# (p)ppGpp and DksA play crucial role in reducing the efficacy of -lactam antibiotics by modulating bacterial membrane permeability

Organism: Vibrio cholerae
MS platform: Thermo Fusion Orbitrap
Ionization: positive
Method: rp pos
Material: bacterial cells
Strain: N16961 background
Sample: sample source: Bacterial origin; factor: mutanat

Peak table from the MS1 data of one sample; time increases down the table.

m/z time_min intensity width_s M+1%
164.1363 7.52 4.8e3 16 -
526.5928 7.55 1.3e4 9 97
302.2075 7.55 1.3e4 9 -
469.0993 7.55 4.9e3 21 -
159.9823 7.55 4.6e3 18 -
104.0707 7.55 4.4e3 12 -
69.0700 7.58 1.6e4 188 -
169.0860 7.58 1.3e4 9 -
123.0805 7.58 1.2e4 60 -
151.0753 7.58 6.0e3 25 -
129.0545 7.58 5.8e3 28 -
869.9523 7.61 2.9e4 7 87
360.2131 7.61 2.7e4 16 -
342.2388 7.61 2.6e4 11 -
540.7881 7.61 1.4e4 7 -
401.2759 7.61 1.2e4 9 -
191.0679 7.61 9.4e3 12 -
70.9806 7.61 6.3e3 37 -
238.0789 7.61 5.7e3 27 -
520.3329 7.64 4.8e4 7 -
605.8147 7.64 3.9e4 5 -
444.2454 7.64 2.8e4 5 -
153.0911 7.64 2.0e4 43 -
500.2466 7.64 1.4e4 7 -
137.0296 7.64 5.1e3 12 -
373.1047 7.64 5.0e3 12 -
284.0564 7.67 1.3e4 7 -
341.2664 7.67 5.7e3 14 -
152.9693 7.67 5.0e3 35 -
606.6725 7.67 4.7e3 11 -
162.9914 7.70 3.9e4 14 -
155.0295 7.70 3.4e4 154 -
344.2545 7.70 3.4e4 12 17
262.0744 7.70 1.4e4 7 -
241.1799 7.70 5.4e3 67 -
179.0679 7.70 4.7e3 14 -
394.3470 7.73 5.7e3 12 -
199.0966 7.73 5.2e3 12 -
137.0595 7.73 5.2e3 27 -
115.1118 7.73 4.8e3 18 -
